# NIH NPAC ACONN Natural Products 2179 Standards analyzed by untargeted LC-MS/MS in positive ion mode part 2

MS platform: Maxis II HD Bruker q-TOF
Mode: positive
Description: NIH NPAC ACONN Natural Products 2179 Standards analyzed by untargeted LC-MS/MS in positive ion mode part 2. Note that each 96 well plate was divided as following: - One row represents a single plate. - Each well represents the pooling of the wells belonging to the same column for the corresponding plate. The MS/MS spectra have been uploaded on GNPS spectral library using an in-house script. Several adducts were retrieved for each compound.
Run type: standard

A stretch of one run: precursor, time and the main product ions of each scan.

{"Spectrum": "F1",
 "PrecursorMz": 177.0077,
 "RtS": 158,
 "mz": [95.009, 104.015, 86.003, 96.005, 116.006, 105.013, 86.994, 118.002, 147.005, 117.004, 126.011, 125.011, 146.008, 108.993],
 "intensity": [1000, 498, 419, 337, 204, 159, 141, 124, 113, 101, 93, 92, 88, 86]}

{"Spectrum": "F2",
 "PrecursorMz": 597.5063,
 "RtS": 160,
 "mz": [528.496, 519.493, 247.934, 154.987, 538.000, 529.006, 136.975, 519.979, 537.502, 451.504, 170.959, 565.956, 172.997, 341.933],
 "intensity": [1000, 241, 196, 159, 155, 153, 121, 106, 88, 84, 79, 72, 72, 69]}

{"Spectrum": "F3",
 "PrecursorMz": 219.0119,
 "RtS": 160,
 "mz": [159.008, 140.998, 143.983, 219.010, 158.955, 99.003, 97.008, 78.997, 117.015, 200.999, 122.986, 143.931, 134.952, 152.970],
 "intensity": [1000, 367, 315, 118, 88, 88, 80, 63, 48, 47, 45, 45, 39, 36]}

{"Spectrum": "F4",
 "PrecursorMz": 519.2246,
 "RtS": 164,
 "mz": [171.118, 179.070, 99.044, 199.115, 245.125, 166.065, 263.126, 82.036, 191.113, 107.051, 117.073, 225.093, 100.048, 215.106],
 "intensity": [1000, 697, 529, 491, 480, 326, 317, 312, 277, 266, 265, 243, 235, 231]}

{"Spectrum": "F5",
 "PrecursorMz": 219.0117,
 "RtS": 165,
 "mz": [159.007, 143.984, 219.010, 140.998, 125.974, 99.004, 145.976, 158.964, 143.930, 141.985, 140.978, 143.902, 119.081, 201.007],
 "intensity": [1000, 719, 364, 287, 272, 163, 103, 83, 82, 80, 77, 72, 71, 68]}

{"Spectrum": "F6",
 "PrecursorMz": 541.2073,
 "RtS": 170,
 "mz": [541.205, 237.076, 481.188, 482.196, 105.073, 139.037, 327.118, 181.099, 425.154, 209.099, 285.121, 99.044, 267.099, 168.094],
 "intensity": [1000, 139, 70, 30, 20, 17, 15, 14, 14, 14, 12, 12, 12, 11]}

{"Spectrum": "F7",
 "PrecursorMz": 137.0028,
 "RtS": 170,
 "mz": [95.999, 95.009, 86.993, 86.003, 104.014, 77.988, 97.005, 125.013, 107.003, 97.986, 116.007, 77.967, 100.012, 118.992],
 "intensity": [1000, 854, 613, 487, 460, 227, 149, 61, 53, 45, 42, 41, 38, 38]}

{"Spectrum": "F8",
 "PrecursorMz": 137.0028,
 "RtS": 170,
 "mz": [95.009, 95.999, 86.992, 104.014, 77.987, 86.003, 125.012, 116.006, 97.006, 76.992, 87.995, 99.006, 100.992, 90.005],
 "intensity": [1000, 919, 766, 638, 307, 219, 67, 64, 62, 59, 50, 41, 40, 31]}

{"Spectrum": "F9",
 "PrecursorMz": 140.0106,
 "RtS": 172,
 "mz": [99.003, 97.008, 80.990, 80.979, 117.011, 88.991, 78.997, 124.962, 96.980, 110.007, 122.988, 120.031, 109.977, 124.999],
 "intensity": [1000, 654, 358, 305, 287, 234, 219, 199, 182, 179, 169, 163, 161, 158]}

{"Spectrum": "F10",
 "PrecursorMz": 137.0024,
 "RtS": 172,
 "mz": [95.009, 86.992, 95.999, 104.014, 86.002, 125.011, 77.986, 116.007, 87.929, 97.003, 116.997, 108.010, 76.998, 87.075],
 "intensity": [1000, 834, 697, 502, 209, 180, 167, 114, 113, 104, 69, 61, 43, 42]}

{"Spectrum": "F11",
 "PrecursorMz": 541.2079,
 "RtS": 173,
 "mz": [541.208, 237.073, 327.123, 481.186, 425.160, 267.098, 227.109, 237.040, 285.109, 79.022, 481.111, 517.049, 281.134, 161.103],
 "intensity": [1000, 160, 70, 58, 33, 31, 21, 16, 15, 13, 12, 11, 10, 9]}

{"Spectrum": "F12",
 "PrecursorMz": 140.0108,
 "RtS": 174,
 "mz": [97.008, 99.003, 78.998, 80.992, 124.965, 118.018, 119.017, 127.955, 78.962, 122.987, 110.008, 117.013, 101.992, 101.008],
 "intensity": [1000, 564, 530, 307, 295, 206, 183, 141, 103, 86, 80, 78, 72, 71]}

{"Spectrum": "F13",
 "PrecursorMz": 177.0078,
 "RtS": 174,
 "mz": [95.010, 104.015, 96.005, 86.003, 116.007, 147.007, 125.011, 117.004, 86.998, 97.004, 76.997, 126.010, 105.011, 118.001],
 "intensity": [1000, 458, 304, 258, 238, 124, 117, 106, 101, 95, 93, 82, 80, 79]}

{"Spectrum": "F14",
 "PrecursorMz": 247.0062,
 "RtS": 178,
 "mz": [159.008, 186.928, 143.012, 187.002, 171.906, 168.918, 168.991, 153.895, 143.984, 140.997, 189.916, 204.938, 90.900, 125.003],
 "intensity": [1000, 531, 512, 492, 405, 305, 244, 232, 161, 161, 129, 121, 98, 82]}

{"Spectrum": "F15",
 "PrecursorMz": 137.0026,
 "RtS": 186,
 "mz": [95.009, 86.992, 104.015, 95.999, 77.986, 116.006, 86.002, 125.011, 87.994, 116.996, 96.996, 107.001, 77.958, 76.984],
 "intensity": [1000, 692, 642, 629, 358, 185, 154, 91, 88, 58, 53, 49, 37, 37]}

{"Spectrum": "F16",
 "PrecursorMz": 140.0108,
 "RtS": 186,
 "mz": [97.008, 99.004, 117.016, 79.016, 78.995, 125.975, 108.971, 110.009, 98.984, 124.961, 122.986, 91.055, 92.989, 98.094],
 "intensity": [1000, 720, 148, 120, 116, 109, 107, 105, 94, 90, 90, 86, 84, 71]}

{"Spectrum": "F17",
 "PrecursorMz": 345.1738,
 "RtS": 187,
 "mz": [183.118, 157.102, 168.095, 229.122, 211.113, 155.087, 128.064, 206.947, 156.091, 144.947, 142.077, 181.103, 157.075, 165.074],
 "intensity": [1000, 537, 492, 420, 373, 312, 302, 257, 255, 237, 220, 180, 167, 160]}

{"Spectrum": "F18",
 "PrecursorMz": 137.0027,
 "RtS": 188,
 "mz": [95.010, 95.998, 104.015, 86.993, 86.000, 77.988, 116.003, 125.011, 97.002, 77.973, 99.005, 120.964, 80.007, 116.995],
 "intensity": [1000, 883, 782, 719, 413, 375, 186, 137, 95, 94, 83, 73, 49, 47]}

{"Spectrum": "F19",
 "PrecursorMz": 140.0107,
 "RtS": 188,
 "mz": [97.005, 99.004, 78.996, 90.985, 106.992, 125.972, 129.979, 80.996, 121.999, 119.014, 96.968, 124.965, 117.016, 109.977],
 "intensity": [1000, 603, 357, 310, 266, 225, 217, 178, 150, 149, 131, 130, 125, 121]}

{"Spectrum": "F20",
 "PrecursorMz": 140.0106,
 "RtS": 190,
 "mz": [99.004, 97.008, 124.965, 117.016, 78.995, 98.001, 110.006, 125.000, 88.990, 114.022, 125.971, 126.984, 122.985],
 "intensity": [1000, 724, 419, 400, 349, 337, 256, 252, 243, 201, 175, 168, 131]}

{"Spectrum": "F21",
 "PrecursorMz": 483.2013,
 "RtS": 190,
 "mz": [237.075, 483.199, 465.191, 423.246, 183.118, 139.036, 466.199, 211.111, 143.086, 168.096, 157.103, 193.106, 158.105, 229.127],
 "intensity": [1000, 739, 260, 161, 112, 81, 81, 80, 75, 74, 47, 42, 41, 40]}

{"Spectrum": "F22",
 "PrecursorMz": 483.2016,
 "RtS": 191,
 "mz": [237.075, 483.201, 229.126, 183.118, 423.248, 168.094, 238.078, 139.037, 465.196, 157.105, 155.088, 196.087, 193.104, 405.244],
 "intensity": [1000, 724, 602, 432, 348, 265, 260, 244, 216, 209, 202, 166, 163, 161]}

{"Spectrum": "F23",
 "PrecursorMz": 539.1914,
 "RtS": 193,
 "mz": [539.193, 479.168, 237.071, 183.119, 481.185, 169.097, 129.069, 423.143, 253.069, 159.083, 213.098, 173.100, 199.115, 168.094],
 "intensity": [1000, 148, 72, 61, 53, 35, 30, 28, 27, 24, 24, 22, 21, 20]}

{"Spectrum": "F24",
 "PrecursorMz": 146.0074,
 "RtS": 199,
 "mz": [95.010, 90.947, 116.910, 77.990, 86.991, 72.935, 116.006, 135.923, 86.003, 97.000, 116.123, 140.930, 107.920, 95.104],
 "intensity": [1000, 536, 222, 203, 160, 144, 112, 110, 82, 80, 75, 72, 65, 62]}

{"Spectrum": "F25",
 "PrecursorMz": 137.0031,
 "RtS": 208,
 "mz": [95.998, 86.993, 95.009, 104.014, 86.004, 77.987, 116.007, 87.998, 92.899, 87.926, 125.015, 105.013, 76.993, 104.990],
 "intensity": [1000, 953, 877, 614, 276, 171, 156, 101, 57, 51, 49, 44, 43, 41]}

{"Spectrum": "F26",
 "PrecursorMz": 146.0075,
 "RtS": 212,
 "mz": [95.008, 95.998, 104.016, 86.002, 86.991, 72.937, 90.946, 117.060, 100.945, 108.954, 114.932, 77.987, 116.912, 97.002],
 "intensity": [1000, 593, 487, 483, 385, 245, 237, 179, 156, 156, 148, 142, 140, 136]}

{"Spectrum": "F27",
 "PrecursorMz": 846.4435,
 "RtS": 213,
 "mz": [119.086, 135.081, 415.212, 416.217, 281.140, 120.089, 107.085, 129.055, 111.043, 432.243, 136.084, 85.030, 437.190, 147.066],
 "intensity": [1000, 695, 646, 138, 137, 85, 67, 64, 64, 62, 40, 34, 26, 26]}

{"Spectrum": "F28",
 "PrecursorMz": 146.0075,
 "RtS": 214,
 "mz": [95.009, 95.999, 86.994, 86.004, 104.015, 116.005, 77.987, 118.993, 138.980, 72.938, 124.989, 70.956, 134.920, 77.945],
 "intensity": [1000, 382, 378, 313, 250, 230, 182, 127, 109, 108, 103, 94, 93, 93]}

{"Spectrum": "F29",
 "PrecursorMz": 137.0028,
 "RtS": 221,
 "mz": [86.993, 95.998, 95.008, 104.015, 77.988, 116.007, 86.002, 97.002, 99.006, 125.015, 118.996, 107.989, 90.948, 102.953],
 "intensity": [1000, 887, 802, 598, 532, 416, 211, 108, 103, 102, 69, 68, 60, 58]}

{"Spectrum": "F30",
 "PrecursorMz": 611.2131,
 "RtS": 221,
 "mz": [551.188, 611.213, 219.063, 323.074, 448.175, 550.481, 147.078, 197.984, 125.136, 105.072, 168.093, 183.119, 534.220, 178.076],
 "intensity": [1000, 704, 635, 554, 188, 166, 138, 132, 131, 129, 120, 119, 116, 115]}
